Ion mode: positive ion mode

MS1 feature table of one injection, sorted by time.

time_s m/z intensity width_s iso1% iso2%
980 508.486 2.8e1 4 - -
980 397.286 2.2e1 4 - -
980 515.351 2.1e1 6 - -
980 671.640 1.5e1 7 - -
980 694.717 1.5e1 5 - -
980 112.516 1.1e1 4 - -
981 273.171 3.1e1 18 - -
981 522.502 3.0e1 16 - -
981 542.570 2.6e1 7 - -
981 677.683 2.5e1 9 - -
981 565.556 2.3e1 5 - -
981 570.586 2.2e1 3 - -
981 675.655 2.1e1 12 - -
981 601.550 1.9e1 5 - -
981 513.515 1.5e1 5 - -
981 469.922 1.1e1 3 - -
981 632.612 5.0e1 9 - -
981 581.585 4.4e1 25 - -
981 623.632 3.5e1 5 - -
981 665.669 2.6e1 5 - -
981 680.662 2.6e1 6 - -
981 688.670 2.5e1 6 - -
981 111.519 1.7e1 7 - -
981 136.023 1.7e1 6 - -
981 511.501 1.2e1 2 - -
981 113.015 1.1e1 6 - -
982 441.311 3.6e1 11 - -
982 539.541 2.4e1 4 - -
982 691.675 2.1e1 6 - -
982 433.222 2.1e1 3 - -
982 645.615 2.0e1 3 - -
982 549.524 2.0e1 6 - -
982 659.631 1.8e1 7 - -
982 728.701 1.6e1 4 - -
982 626.657 1.6e1 4 - -
982 223.992 1.5e1 6 - -
982 105.955 1.4e1 8 - -
982 393.300 1.3e1 8 - -
982 648.644 4.7e1 12 - -
982 602.570 3.8e1 7 - -
982 129.989 2.9e1 9 - -
982 569.586 2.8e1 8 - -
982 485.355 2.3e1 8 - -
982 586.530 2.1e1 5 - -
982 730.736 2.0e1 4 - -
982 643.596 1.7e1 7 - -
982 585.504 1.4e1 6 - -
982 401.932 1.1e1 5 - -
983 666.673 2.6e1 4 - -
983 640.580 2.5e1 3 - -
983 617.573 2.4e1 4 - -
983 600.544 2.4e1 4 - -
983 485.341 2.1e1 5 - -
983 102.129 2.0e1 4 - -
983 362.928 1.4e1 5 - -
983 124.086 1.3e1 6 - -
983 157.083 1.2e1 7 - -
983 538.538 4.9e1 14 - -
983 143.964 2.9e1 4 - -
983 520.488 2.3e1 7 - -
983 704.699 2.1e1 5 - -
983 482.465 2.0e1 6 - -
983 700.680 1.7e1 4 - -
983 442.309 1.6e1 9 - -
984 644.615 3.7e1 6 - -
984 551.537 3.2e1 4 - -
984 579.577 3.1e1 5 - -
984 642.593 2.7e1 12 - -
984 603.558 2.3e1 6 - -
984 570.601 2.0e1 4 - -
984 338.345 1.8e1 5 - -
984 185.117 1.2e1 5 - -
984 624.636 4.7e1 8 - -
984 597.613 3.0e1 10 - -
984 583.597 2.7e1 4 - -
984 508.484 2.4e1 10 - -
985 215.127 3.0e1 16 - -
985 651.668 2.5e1 5 - -
985 496.482 2.1e1 6 - -
985 492.459 1.5e1 5 - -
985 573.505 1.4e1 5 - -
985 112.517 1.0e1 5 - -
985 561.515 2.1e1 3 - -
985 668.594 1.8e1 3 - -
985 728.708 1.8e1 3 - -
986 576.549 5.1e1 31 52 -
986 562.534 4.5e1 14 - -
986 607.591 3.0e1 3 - -
986 565.546 2.9e1 3 - -
986 663.659 2.4e1 5 - -
986 720.739 2.0e1 6 - -
986 584.609 1.9e1 7 - -
986 140.997 1.6e1 5 - -
986 681.700 1.2e1 5 - -
986 591.564 2.8e1 14 - -
986 143.961 2.8e1 12 - -
986 666.685 2.5e1 3 - -
986 718.718 1.4e1 4 - -
987 650.656 4.1e1 6 - -
987 129.990 3.5e1 10 - -
987 619.609 3.1e1 4 - -
987 427.307 2.5e1 8 - -
987 837.593 2.2e1 4 - -
987 689.671 1.9e1 8 - -
987 535.498 1.9e1 7 - -
987 124.090 1.5e1 4 - -
987 469.926 1.4e1 5 - -
987 554.568 4.9e1 5 - -
987 660.640 3.9e1 4 - -
987 524.523 3.6e1 6 - -
987 512.520 2.9e1 5 - -
987 600.552 2.6e1 5 - -
987 553.553 2.6e1 13 - -
987 102.127 2.5e1 19 - -
987 649.642 2.5e1 3 - -
987 614.565 2.2e1 4 - -
987 704.711 2.1e1 5 - -
987 112.088 1.8e1 10 - -
987 645.617 1.6e1 3 - -
987 521.495 1.2e1 6 - -
987 257.136 1.2e1 4 - -
988 662.658 4.2e1 7 - -
988 583.607 2.7e1 5 - -
988 496.490 2.1e1 9 - -
988 627.564 1.3e1 4 - -
988 597.512 1.3e1 10 - -
988 540.428 1.2e1 11 - -
988 413.274 3.8e1 11 - -
988 605.587 3.0e1 10 - -
988 471.333 2.9e1 16 - -
988 706.703 2.8e1 7 - -
988 539.527 2.7e1 5 - -
988 615.562 2.1e1 5 - -
988 617.589 2.1e1 7 - -
988 304.975 1.7e1 5 - -
988 391.288 1.0e1 5 - -
988 149.931 9.1e0 4 - -
989 413.265 3.5e1 6 - -
989 565.553 3.4e1 10 - -
989 603.564 2.4e1 8 - -
989 714.699 2.2e1 3 - -
989 667.682 1.7e1 4 - -
989 629.582 1.6e1 7 - -
989 547.516 1.5e1 9 - -
989 533.479 1.5e1 7 - -
989 173.078 1.2e1 4 - -
989 678.677 3.6e1 6 - -
989 700.675 2.4e1 4 - -
989 675.664 2.4e1 6 - -
989 527.542 1.6e1 3 - -
989 124.088 1.4e1 8 - -
989 703.697 1.2e1 3 - -
990 619.595 3.7e1 5 - -
990 593.589 2.9e1 5 - -
990 680.706 2.2e1 4 - -
990 304.980 1.9e1 4 - -
990 511.507 1.7e1 2 - -
990 304.298 9.1e0 9 - -
990 532.486 2.0e1 7 - -
990 541.551 1.8e1 5 - -
990 223.991 1.2e1 4 - -
991 616.583 4.1e1 10 - -
991 273.167 4.0e1 11 - -
991 623.634 3.3e1 6 - -
991 690.685 2.9e1 5 - -
991 510.496 2.5e1 5 - -
991 182.194 2.1e1 7 - -
991 555.573 2.1e1 6 - -
991 546.498 2.0e1 3 - -
991 667.701 1.7e1 10 - -
991 689.684 1.7e1 7 - -
991 623.523 1.4e1 7 - -
991 545.478 1.3e1 5 - -
991 616.572 4.0e1 4 - -
991 548.519 3.8e1 14 - -
991 602.560 3.8e1 10 - -
991 229.142 3.8e1 37 - -
991 562.529 3.6e1 5 - -
991 625.641 2.0e1 6 - -
991 136.022 1.4e1 12 - -
991 742.719 1.3e1 5 - -
991 149.933 1.2e1 7 - -
992 638.653 4.3e1 13 - -
992 215.125 3.2e1 4 - -
992 512.516 2.9e1 14 - -
992 139.990 2.3e1 6 - -
992 217.110 1.8e1 10 - -
992 732.720 1.8e1 4 - -
992 575.417 1.4e1 4 - -
992 550.537 4.9e1 9 - -
992 568.590 4.5e1 4 49 -
992 672.640 2.2e1 5 - -
992 656.600 1.9e1 4 - -
992 572.503 1.9e1 4 - -
992 498.496 1.7e1 6 - -
992 197.977 1.3e1 7 - -
993 610.624 4.6e1 7 - -
993 635.623 3.0e1 10 - -
993 658.632 3.0e1 7 - -
993 666.694 2.3e1 4 - -
